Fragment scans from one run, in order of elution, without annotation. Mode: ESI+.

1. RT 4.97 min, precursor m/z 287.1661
• 113.062 70
• 146.837 80
• 149.094 77
• 153.133 86
• 158.116 71
• 175.144 77
• 180.928 76
• 211.054 91
• 220.936 82
• 231.207 79
• 238.961 100
• 241.080 82
• 245.117 79
• 252.128 71
• 261.009 86
• 265.138 94
• 279.772 82
• 285.280 98

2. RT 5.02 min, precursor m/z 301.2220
• 95.089 26
• 117.067 55
• 119.087 23
• 136.155 23
• 153.094 23
• 157.069 25
• 161.131 29
• 171.117 24
• 181.078 24
• 187.148 29
• 199.147 24
• 210.140 26
• 223.165 31
• 231.134 30
• 235.166 30
• 260.170 23
• 273.187 25
• 283.203 100

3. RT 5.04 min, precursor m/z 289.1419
• 98.975 40
• 156.031 38
• 162.087 40
• 166.992 42
• 171.090 45
• 179.032 37
• 183.052 37
• 191.019 38
• 192.074 44
• 208.108 50
• 210.962 46
• 228.176 42
• 230.968 37
• 248.095 40
• 249.175 40
• 267.089 47
• 277.964 39
• 287.159 100

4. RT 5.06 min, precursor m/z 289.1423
• 117.022 45
• 117.076 45
• 130.999 82
• 147.030 45
• 171.959 48
• 182.052 56
• 184.083 46
• 203.025 56
• 208.111 61
• 222.906 46
• 233.031 50
• 240.095 47
• 254.097 54
• 265.102 62
• 273.223 45
• 275.931 46
• 283.081 50
• 287.163 100

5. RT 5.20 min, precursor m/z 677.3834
• 170.033 6
• 240.237 6
• 289.144 6
• 304.158 6
• 339.288 7
• 347.100 15
• 347.171 18
• 355.194 6
• 357.297 10
• 358.304 9
• 409.234 6
• 421.131 9
• 515.319 100
• 516.325 51
• 517.312 7
• 674.377 19
• 674.868 7
• 675.363 6

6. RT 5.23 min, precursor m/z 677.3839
• 123.084 9
• 199.144 8
• 229.124 8
• 309.198 10
• 309.250 8
• 339.290 10
• 347.090 17
• 347.176 10
• 348.176 9
• 357.299 30
• 381.188 8
• 515.318 100
• 516.319 45
• 585.311 11
• 601.257 10
• 663.402 8
• 674.362 19
• 674.854 16

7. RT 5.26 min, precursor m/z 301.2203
• 105.068 15
• 117.068 20
• 128.060 19
• 145.099 13
• 147.117 22
• 159.119 36
• 173.135 22
• 179.107 23
• 185.131 15
• 187.149 18
• 205.117 18
• 210.133 14
• 211.138 12
• 212.237 100
• 245.154 22
• 255.172 19
• 263.200 13
• 283.205 22

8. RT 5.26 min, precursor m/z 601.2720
• 217.091 9
• 221.130 9
• 228.977 14
• 270.986 18
• 288.994 12
• 314.180 8
• 322.107 9
• 345.038 8
• 346.034 8
• 354.189 8
• 398.876 9
• 416.282 8
• 431.236 11
• 435.844 10
• 456.191 8
• 530.279 9
• 599.344 9
• 601.264 100

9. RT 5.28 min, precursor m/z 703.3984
• 121.061 4
• 163.064 4
• 289.254 7
• 300.169 4
• 326.124 4
• 347.094 8
• 365.102 4
• 365.142 4
• 421.138 6
• 421.200 4
• 541.331 18
• 542.334 11
• 543.328 4
• 573.241 5
• 610.904 5
• 650.755 4
• 701.500 5
• 703.389 100

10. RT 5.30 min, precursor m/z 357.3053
• 110.971 29
• 123.117 29
• 131.000 29
• 140.988 30
• 156.041 40
• 158.998 31
• 170.087 32
• 219.043 33
• 228.061 50
• 265.180 30
• 265.252 100
• 268.079 30
• 270.158 65
• 271.161 36
• 279.151 62
• 339.165 43
• 339.293 44
• 355.284 44

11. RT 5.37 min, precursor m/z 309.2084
• 110.945 4
• 123.113 4
• 149.094 7
• 150.063 4
• 207.099 100
• 208.105 14
• 261.162 5
• 291.190 5
• 297.688 4
• 304.300 7
• 305.309 4
• 309.204 54

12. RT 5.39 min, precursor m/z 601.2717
• 198.961 4
• 240.098 4
• 261.086 5
• 268.966 4
• 270.986 7
• 271.999 4
• 284.134 4
• 289.886 5
• 313.266 4
• 327.088 5
• 343.024 5
• 457.212 4
• 484.272 4
• 504.141 4
• 581.255 6
• 597.227 4
• 599.297 4
• 601.265 100

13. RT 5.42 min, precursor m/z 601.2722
• 123.078 25
• 173.099 24
• 211.031 22
• 241.139 27
• 270.985 100
• 303.048 23
• 310.203 22
• 315.123 51
• 380.312 25
• 398.014 24
• 427.018 25
• 447.047 24
• 509.240 27
• 510.944 23
• 538.723 26
• 545.419 31
• 563.232 22
• 581.250 35

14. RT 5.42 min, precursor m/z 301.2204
• 91.051 33
• 117.067 37
• 134.107 35
• 135.082 35
• 146.108 36
• 157.100 67
• 159.117 55
• 161.131 54
• 165.089 33
• 173.133 100
• 176.036 36
• 183.119 36
• 212.237 47
• 223.146 36
• 245.156 55
• 255.180 34
• 283.202 36
• 299.200 62

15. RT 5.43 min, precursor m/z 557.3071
• 123.120 6
• 127.037 5
• 191.003 7
• 239.235 32
• 240.239 13
• 257.248 7
• 261.022 6
• 275.234 5
• 313.274 100
• 314.277 31
• 331.284 68
• 332.287 19
• 333.284 5
• 335.190 6
• 412.696 6
• 456.706 6
• 538.183 5
• 539.285 7

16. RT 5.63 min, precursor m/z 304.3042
• 130.077 5
• 134.112 5
• 148.123 6
• 163.108 4
• 173.133 4
• 194.129 4
• 195.144 4
• 212.238 6
• 214.164 5
• 220.140 4
• 239.143 6
• 242.194 4
• 247.134 5
• 263.036 4
• 277.271 4
• 293.056 4
• 302.222 11
• 304.300 100

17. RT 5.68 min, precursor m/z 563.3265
• 181.126 35
• 199.026 40
• 257.085 45
• 263.142 45
• 269.106 34
• 301.180 41
• 320.676 49
• 332.281 38
• 356.913 50
• 370.126 39
• 446.920 33
• 452.284 46
• 473.305 39
• 490.810 34
• 515.212 44
• 522.298 34
• 548.155 35
• 561.297 100

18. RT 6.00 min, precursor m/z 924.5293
• 137.059 9
• 184.072 49
• 315.031 9
• 341.177 9
• 344.974 8
• 500.835 9
• 539.277 8
• 574.298 8
• 643.337 8
• 760.617 8
• 789.999 11
• 828.205 8
• 904.514 10
• 922.011 100
• 922.394 8
• 922.515 9
• 923.006 20
• 924.519 9

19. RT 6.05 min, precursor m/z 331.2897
• 91.049 6
• 95.087 10
• 97.103 7
• 103.078 7
• 109.098 7
• 111.115 6
• 119.063 7
• 119.085 10
• 135.079 8
• 232.138 6
• 239.236 58
• 240.238 12
• 257.244 10
• 313.123 7
• 313.272 100
• 314.276 36
• 329.165 7
• 329.251 15

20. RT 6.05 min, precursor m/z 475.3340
• 97.025 25
• 127.034 23
• 139.076 16
• 146.055 16
• 160.995 17
• 183.066 16
• 235.128 18
• 239.237 63
• 239.273 16
• 266.137 17
• 313.272 100
• 314.275 49
• 351.710 17
• 385.288 20
• 397.297 25
• 408.690 17
• 457.322 26
• 458.322 22

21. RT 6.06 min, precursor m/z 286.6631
• 129.021 4
• 131.002 6
• 135.015 4
• 147.031 9
• 156.036 21
• 157.034 7
• 185.020 4
• 266.145 100
• 267.149 9
• 268.138 7
• 275.150 43

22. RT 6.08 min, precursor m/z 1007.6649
• 515.319 100
• 516.321 30
• 517.325 10

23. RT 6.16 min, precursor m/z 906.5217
• 161.098 7
• 169.102 8
• 184.073 100
• 224.094 9
• 231.138 8
• 314.265 14
• 329.114 7
• 390.159 8
• 393.157 9
• 435.308 8
• 492.258 10
• 497.296 9
• 504.231 7
• 555.322 7
• 577.211 9
• 792.855 8
• 903.431 8
• 906.521 9

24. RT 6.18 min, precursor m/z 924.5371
• 184.071 73
• 219.204 11
• 244.077 10
• 329.121 8
• 343.095 9
• 351.153 9
• 432.931 9
• 437.186 9
• 550.758 9
• 688.403 11
• 697.424 8
• 821.408 8
• 834.466 10
• 850.380 8
• 921.696 13
• 922.008 100
• 922.513 18
• 923.016 34

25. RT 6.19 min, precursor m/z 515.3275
• 141.059 98
• 158.970 95
• 195.075 95
• 203.049 79
• 212.082 92
• 225.066 79
• 234.993 87
• 269.155 90
• 337.167 90
• 369.241 84
• 389.235 100
• 401.116 87
• 402.157 97
• 403.196 85
• 471.164 80
• 471.713 87
• 477.179 87
• 500.073 79

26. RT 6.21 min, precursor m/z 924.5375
• 184.073 57
• 235.115 9
• 313.280 10
• 345.189 9
• 416.898 10
• 465.225 10
• 674.055 10
• 694.447 10
• 711.460 10
• 713.744 10
• 747.087 10
• 871.538 10
• 889.759 10
• 904.481 10
• 920.457 9
• 922.007 100
• 922.501 24
• 923.010 46

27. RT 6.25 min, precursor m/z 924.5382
• 131.086 11
• 184.044 12
• 184.072 58
• 185.077 12
• 315.140 10
• 353.110 11
• 430.911 10
• 431.229 14
• 432.229 10
• 515.319 73
• 516.323 23
• 653.369 11
• 698.986 10
• 889.492 11
• 890.578 10
• 910.521 10
• 922.005 100
• 923.015 23

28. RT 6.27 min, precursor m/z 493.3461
• 97.102 5
• 109.099 7
• 165.161 5
• 183.044 5
• 222.226 7
• 239.236 57
• 240.240 16
• 241.248 5
• 257.245 13
• 309.180 5
• 313.129 5
• 313.274 100
• 314.274 29
• 315.279 5
• 321.164 5
• 331.282 54
• 332.289 15
• 373.306 5

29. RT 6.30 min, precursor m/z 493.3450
• 195.053 7
• 201.002 5
• 221.227 8
• 239.234 37
• 240.237 14
• 267.903 5
• 313.273 100
• 314.276 33
• 315.278 5
• 320.252 5
• 320.673 5
• 331.284 71
• 332.286 15
• 372.315 6
• 386.692 5
• 442.504 5
• 471.264 5
• 490.237 5

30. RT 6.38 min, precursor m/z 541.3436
• 261.138 60
• 313.269 64
• 327.191 100
• 335.108 71
• 341.145 64
• 347.141 76
• 352.161 73
• 391.714 66
• 413.488 69
• 422.150 62
• 465.222 60
• 495.177 59
• 504.677 69
• 514.702 63
• 530.536 64
• 538.815 62
• 539.290 80
• 539.832 64

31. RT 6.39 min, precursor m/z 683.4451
• 158.101 70
• 183.098 58
• 188.128 62
• 211.063 63
• 226.094 60
• 227.125 55
• 239.235 100
• 243.130 58
• 313.179 69
• 316.166 56
• 341.303 57
• 356.872 58
• 361.182 56
• 386.238 55
• 391.198 55
• 411.326 70
• 438.328 61
• 455.226 62

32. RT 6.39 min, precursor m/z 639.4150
• 138.024 97
• 218.051 91
• 239.091 73
• 255.101 72
• 279.153 84
• 297.193 75
• 355.159 76
• 385.206 75
• 417.871 72
• 426.713 100
• 461.699 75
• 473.280 76
• 493.186 72
• 494.251 72
• 498.317 73
• 508.768 76
• 538.173 81
• 598.876 79

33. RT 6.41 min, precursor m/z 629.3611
• 97.104 43
• 169.100 37
• 184.074 46
• 213.159 37
• 243.080 64
• 288.123 44
• 305.214 46
• 402.657 35
• 475.312 37
• 485.314 37
• 489.713 53
• 491.247 47
• 497.307 100
• 514.237 43
• 530.228 37
• 554.056 36
• 554.393 36
• 569.814 40

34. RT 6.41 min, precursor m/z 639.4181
• 91.055 75
• 152.990 77
• 257.190 73
• 293.059 87
• 305.248 78
• 327.185 77
• 335.186 75
• 352.288 86
• 367.221 100
• 368.909 83
• 381.177 86
• 382.920 77
• 392.861 83
• 420.683 92
• 503.198 73
• 526.829 78
• 532.219 95
• 597.245 72

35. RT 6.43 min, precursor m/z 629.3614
• 95.087 15
• 101.025 15
• 138.112 18
• 183.063 13
• 273.072 15
• 288.924 15
• 314.275 21
• 333.283 15
• 373.112 41
• 396.277 14
• 399.317 15
• 408.710 16
• 467.298 19
• 497.307 100
• 498.316 27
• 548.239 14
• 608.267 16
• 626.413 18

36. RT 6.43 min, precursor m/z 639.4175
• 146.117 68
• 272.043 60
• 297.283 62
• 301.141 63
• 313.285 54
• 347.181 53
• 357.184 58
• 359.203 59
• 389.197 53
• 448.314 56
• 479.587 56
• 538.686 50
• 540.234 100
• 551.118 55
• 553.304 74
• 637.259 58
• 637.313 67
• 637.403 62

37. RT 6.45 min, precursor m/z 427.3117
• 144.084 52
• 172.196 44
• 192.082 40
• 195.117 51
• 198.123 47
• 205.086 40
• 275.148 43
• 288.919 100
• 301.180 40
• 309.180 43
• 313.275 93
• 335.192 46
• 363.148 40
• 370.693 43
• 376.081 42
• 417.294 49
• 420.230 53
• 424.751 46

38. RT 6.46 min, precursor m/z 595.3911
• 175.081 90
• 206.108 62
• 239.057 75
• 261.025 74
• 313.274 85
• 316.028 85
• 317.169 90
• 319.224 75
• 361.179 79
• 380.323 88
• 408.699 81
• 440.151 68
• 440.230 81
• 450.787 66
• 469.223 68
• 506.266 91
• 507.768 63
• 593.366 100

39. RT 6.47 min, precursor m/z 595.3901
• 169.089 7
• 189.090 6
• 227.119 6
• 271.171 9
• 305.145 7
• 311.259 7
• 314.145 7
• 319.146 7
• 332.194 6
• 371.172 6
• 395.168 6
• 412.110 6
• 431.289 8
• 443.020 6
• 509.264 7
• 549.181 8
• 593.269 11
• 595.382 100

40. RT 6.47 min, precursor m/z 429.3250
• 125.004 57
• 151.079 60
• 175.060 71
• 184.073 67
• 188.087 64
• 247.137 58
• 273.146 95
• 301.222 56
• 309.110 76
• 318.197 60
• 335.832 76
• 345.178 57
• 346.192 59
• 347.675 70
• 359.218 70
• 397.235 100
• 426.179 78
• 427.222 67

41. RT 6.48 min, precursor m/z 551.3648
• 139.076 69
• 171.067 75
• 199.096 74
• 208.854 79
• 239.158 71
• 276.212 71
• 300.155 79
• 316.850 100
• 337.234 77
• 351.251 74
• 370.283 79
• 395.722 69
• 465.252 95
• 471.156 67
• 491.892 70
• 497.216 67
• 523.067 73
• 549.400 69

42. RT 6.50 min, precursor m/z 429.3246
• 123.106 64
• 138.138 60
• 140.051 61
• 199.068 100
• 201.067 64
• 226.947 60
• 233.111 64
• 287.158 62
• 288.174 58
• 305.142 71
• 327.145 60
• 332.128 65
• 345.155 57
• 351.183 61
• 353.196 58
• 367.183 61
• 381.189 58
• 409.483 57

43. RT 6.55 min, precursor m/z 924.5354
• 93.888 8
• 181.054 9
• 184.073 52
• 242.091 8
• 321.050 9
• 350.180 12
• 391.351 10
• 397.204 12
• 411.208 8
• 433.950 10
• 506.225 9
• 531.957 8
• 543.320 9
• 684.533 9
• 775.554 8
• 909.512 9
• 922.011 100
• 923.007 16

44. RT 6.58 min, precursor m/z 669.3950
• 127.037 37
• 128.075 37
• 241.067 39
• 250.058 38
• 313.269 51
• 332.041 45
• 353.186 56
• 413.141 37
• 497.307 100
• 498.307 54
• 501.235 37
• 507.264 39
• 515.320 38
• 553.194 39
• 556.180 37
• 609.044 49
• 625.290 71
• 648.245 37

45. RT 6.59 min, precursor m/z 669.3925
• 119.087 49
• 159.074 39
• 185.041 44
• 197.135 43
• 208.150 39
• 247.087 40
• 257.273 39
• 293.144 42
• 313.271 61
• 337.228 40
• 375.174 41
• 482.307 67
• 497.302 80
• 498.313 100
• 512.263 42
• 605.754 45
• 625.257 47
• 667.447 81

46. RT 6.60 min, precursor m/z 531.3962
• 113.064 80
• 125.062 82
• 159.114 82
• 177.030 88
• 189.131 92
• 266.166 100
• 348.157 79
• 353.159 77
• 357.308 80
• 358.219 88
• 396.681 83
• 397.168 85
• 403.237 79
• 426.199 95
• 441.722 98
• 508.822 82
• 529.221 79
• 529.291 82

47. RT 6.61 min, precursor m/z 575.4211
• 133.088 7
• 214.148 8
• 222.909 6
• 248.058 7
• 263.134 8
• 265.118 8
• 281.990 8
• 286.972 6
• 292.225 6
• 301.242 9
• 382.068 7
• 394.191 6
• 421.218 7
• 449.014 6
• 460.832 7
• 484.753 6
• 573.740 9
• 575.413 100

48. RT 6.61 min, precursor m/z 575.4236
• 220.932 59
• 225.099 58
• 288.177 52
• 313.272 100
• 317.129 52
• 321.037 52
• 406.677 59
• 422.219 63
• 425.711 66
• 447.253 53
• 464.291 70
• 465.149 63
• 481.145 66
• 501.107 70
• 520.857 65
• 542.244 65
• 573.354 66
• 573.397 56

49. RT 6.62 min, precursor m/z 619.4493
• 133.081 95
• 142.994 76
• 147.084 76
• 149.099 98
• 184.072 68
• 184.131 94
• 197.040 71
• 201.064 70
• 297.272 85
• 324.121 71
• 344.690 100
• 376.869 83
• 400.257 74
• 455.235 76
• 461.738 91
• 519.445 89
• 569.258 88
• 617.411 91

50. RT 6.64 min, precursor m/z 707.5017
• 95.046 65
• 126.123 72
• 231.117 71
• 247.097 68
• 327.974 68
• 333.131 61
• 341.266 71
• 371.218 61
• 410.705 67
• 480.067 62
• 497.317 58
• 523.112 58
• 537.310 62
• 560.159 67
• 565.419 87
• 574.236 61
• 690.071 70
• 705.534 100

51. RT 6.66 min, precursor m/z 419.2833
• 93.072 2
• 122.101 2
• 180.043 2
• 219.095 3
• 233.112 3
• 239.143 2
• 262.146 2
• 262.187 2
• 287.168 3
• 289.181 2
• 313.168 3
• 328.172 2
• 331.147 5
• 359.187 2
• 385.236 4
• 387.248 6
• 417.268 3
• 419.277 100

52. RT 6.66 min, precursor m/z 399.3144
• 119.086 51
• 189.084 52
• 229.076 54
• 235.094 64
• 247.028 61
• 247.093 100
• 248.921 71
• 274.049 53
• 307.164 53
• 313.144 59
• 315.155 57
• 316.155 55
• 322.171 71
• 331.103 85
• 335.182 51
• 379.272 51
• 383.407 55
• 397.236 82

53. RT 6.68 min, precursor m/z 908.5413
• 117.072 10
• 124.999 9
• 153.086 9
• 173.012 9
• 184.073 100
• 229.139 9
• 304.130 10
• 326.933 10
• 373.107 9
• 467.155 9
• 483.273 9
• 497.299 14
• 509.248 11
• 535.756 9
• 577.336 9
• 591.360 9
• 591.399 10
• 617.354 9

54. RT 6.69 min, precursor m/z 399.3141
• 91.055 71
• 175.999 57
• 182.092 64
• 193.082 66
• 219.095 76
• 235.152 70
• 241.154 57
• 247.092 70
• 287.070 60
• 295.196 75
• 303.145 70
• 320.216 61
• 333.272 67
• 339.199 67
• 381.674 72
• 397.196 89
• 397.236 84
• 397.291 100

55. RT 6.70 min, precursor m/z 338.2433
• 133.072 7
• 138.904 8
• 140.915 9
• 151.098 8
• 153.094 7
• 154.117 7
• 166.067 8
• 176.115 9
• 206.091 7
• 207.098 100
• 208.103 19
• 278.233 7
• 297.238 7
• 301.224 7
• 315.105 7
• 319.227 9
• 336.178 7
• 338.248 14

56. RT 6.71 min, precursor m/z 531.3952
• 125.071 100
• 200.018 82
• 217.144 78
• 219.219 70
• 303.141 75
• 313.280 78
• 340.303 73
• 350.162 70
• 357.300 79
• 390.729 75
• 393.168 78
• 401.125 73
• 402.198 90
• 421.222 96
• 428.883 82
• 429.307 85
• 473.708 82
• 498.664 82

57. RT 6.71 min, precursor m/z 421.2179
• 126.050 16
• 129.046 11
• 133.083 16
• 166.062 11
• 177.111 11
• 233.114 24
• 239.063 13
• 251.083 11
• 275.154 12
• 288.914 11
• 313.207 13
• 313.715 12
• 341.203 12
• 385.234 62
• 386.234 23
• 387.169 13
• 387.249 18
• 419.277 100

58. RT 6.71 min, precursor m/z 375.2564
• 115.037 76
• 149.133 100
• 167.069 63
• 173.140 62
• 174.134 63
• 255.234 73
• 265.121 69
• 268.215 72
• 274.056 72
• 285.224 82
• 297.190 76
• 298.203 62
• 344.232 68
• 344.265 65
• 372.150 69
• 372.277 63
• 373.172 65
• 373.221 63

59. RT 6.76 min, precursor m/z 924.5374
• 184.073 100
• 185.075 8
• 239.236 10
• 245.039 8
• 327.117 7
• 331.281 7
• 352.894 7
• 429.143 9
• 565.968 7
• 753.380 8
• 789.976 10
• 851.387 10
• 872.510 9
• 907.526 9
• 919.778 8
• 922.012 100
• 922.531 10
• 923.014 19

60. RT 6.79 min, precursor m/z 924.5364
• 133.100 10
• 141.050 10
• 171.114 12
• 184.073 79
• 185.075 12
• 258.255 10
• 299.924 11
• 369.157 10
• 497.309 18
• 539.317 11
• 543.291 10
• 613.356 11
• 677.992 19
• 789.992 12
• 921.447 10
• 922.010 100
• 923.014 30
• 924.527 17

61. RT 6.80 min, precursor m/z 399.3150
• 119.084 89
• 131.086 58
• 152.113 54
• 179.104 59
• 187.152 60
• 203.059 54
• 207.100 57
• 208.111 53
• 295.087 66
• 297.907 54
• 323.287 68
• 325.237 58
• 351.672 69
• 353.174 67
• 378.272 55
• 380.668 74
• 397.228 89
• 397.289 100

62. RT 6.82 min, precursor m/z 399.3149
• 54.898 57
• 167.040 50
• 217.131 57
• 271.155 53
• 273.111 51
• 296.137 59
• 303.162 57
• 320.241 53
• 322.911 53
• 323.205 59
• 347.942 50
• 357.176 51
• 378.380 58
• 385.206 50
• 396.737 50
• 397.049 49
• 397.236 100
• 397.754 51

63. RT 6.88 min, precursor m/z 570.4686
• 127.039 68
• 133.085 72
• 280.059 72
• 287.111 82
• 313.271 59
• 314.263 77
• 315.229 70
• 325.165 67
• 330.256 71
• 395.235 61
• 417.237 62
• 418.889 68
• 430.005 67
• 461.824 62
• 502.280 61
• 553.434 100
• 567.346 90
• 568.346 86

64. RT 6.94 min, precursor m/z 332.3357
• 91.053 21
• 140.983 21
• 141.087 21
• 151.095 69
• 152.949 22
• 170.927 24
• 186.119 19
• 194.903 23
• 231.056 21
• 237.116 22
• 240.270 100
• 256.224 20
• 279.154 21
• 283.152 24
• 286.224 25
• 292.736 22
• 330.148 20
• 330.191 19

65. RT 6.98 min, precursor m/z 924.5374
• 184.073 67
• 185.074 12
• 199.071 12
• 315.111 12
• 369.106 12
• 405.149 12
• 417.220 14
• 484.179 12
• 497.303 14
• 497.437 12
• 584.406 12
• 613.343 13
• 703.329 13
• 789.981 16
• 851.942 12
• 893.515 15
• 922.005 100
• 923.013 26

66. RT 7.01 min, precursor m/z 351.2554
• 70.914 16
• 101.041 16
• 143.082 13
• 151.095 29
• 208.141 17
• 209.006 12
• 214.037 16
• 235.247 13
• 237.162 15
• 279.233 14
• 288.921 20
• 296.052 14
• 300.910 16
• 305.248 16
• 331.211 17
• 333.303 18
• 349.174 70
• 351.251 100

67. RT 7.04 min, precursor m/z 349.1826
• 107.049 7
• 148.123 6
• 149.026 8
• 151.096 6
• 152.039 6
• 175.028 6
• 220.104 6
• 225.105 6
• 257.021 6
• 257.187 9
• 287.161 7
• 303.904 7
• 332.190 6
• 333.299 6
• 340.061 6
• 347.223 7
• 347.264 7
• 349.178 100

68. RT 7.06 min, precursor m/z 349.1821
• 124.995 64
• 137.092 69
• 151.098 70
• 152.103 79
• 161.093 65
• 192.076 65
• 197.062 66
• 201.123 74
• 228.085 80
• 232.929 65
• 247.131 100
• 255.050 65
• 272.102 68
• 289.144 79
• 306.240 74
• 321.900 66
• 326.095 66
• 329.247 88

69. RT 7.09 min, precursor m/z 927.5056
• 109.075 14
• 158.955 13
• 184.073 100
• 185.077 23
• 186.074 12
• 237.027 13
• 243.083 18
• 301.097 12
• 343.180 14
• 368.131 12
• 507.363 14
• 512.221 12
• 613.381 13
• 615.353 14
• 626.356 15
• 660.068 12
• 708.395 14
• 906.496 12

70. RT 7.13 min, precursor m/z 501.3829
• 153.059 82
• 157.097 77
• 174.024 91
• 226.948 89
• 260.980 72
• 278.017 74
• 312.187 69
• 327.261 85
• 335.671 100
• 341.880 75
• 369.070 66
• 392.813 91
• 429.163 86
• 443.187 77
• 453.275 77
• 455.256 68
• 499.251 68
• 499.713 83

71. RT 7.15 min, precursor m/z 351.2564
• 158.111 10
• 165.101 9
• 194.789 12
• 203.178 9
• 245.154 10
• 259.205 11
• 267.112 9
• 275.101 11
• 282.914 10
• 290.907 9
• 330.155 14
• 331.297 10
• 333.167 11
• 333.250 9
• 334.188 9
• 337.387 9
• 347.185 10
• 349.176 100

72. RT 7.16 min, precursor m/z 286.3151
• 97.097 31
• 138.089 34
• 168.084 35
• 187.015 43
• 197.107 29
• 220.940 38
• 236.157 37
• 254.767 27
• 268.307 27
• 284.328 100

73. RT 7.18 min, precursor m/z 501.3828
• 135.056 9
• 204.035 8
• 226.951 15
• 236.164 9
• 241.146 6
• 265.180 8
• 269.979 8
• 276.119 7
• 280.932 6
• 314.264 8
• 337.680 7
• 367.126 8
• 420.187 6
• 428.145 6
• 437.233 7
• 439.788 7
• 481.197 7
• 501.376 100

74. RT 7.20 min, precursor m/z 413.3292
• 109.063 8
• 133.081 9
• 230.932 7
• 305.096 9
• 311.252 8
• 312.265 9
• 324.129 8
• 327.221 9
• 342.171 8
• 362.133 8
• 370.084 8
• 371.163 9
• 382.263 8
• 385.148 11
• 405.158 8
• 410.277 8
• 411.309 12
• 413.324 100

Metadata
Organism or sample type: Cyanobacteria
Instrument: maXis
Preparation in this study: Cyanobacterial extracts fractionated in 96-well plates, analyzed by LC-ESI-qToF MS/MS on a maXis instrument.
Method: LC-ESI-qToF MS/MS, maXis
Project: Cyanobacteria
Accession: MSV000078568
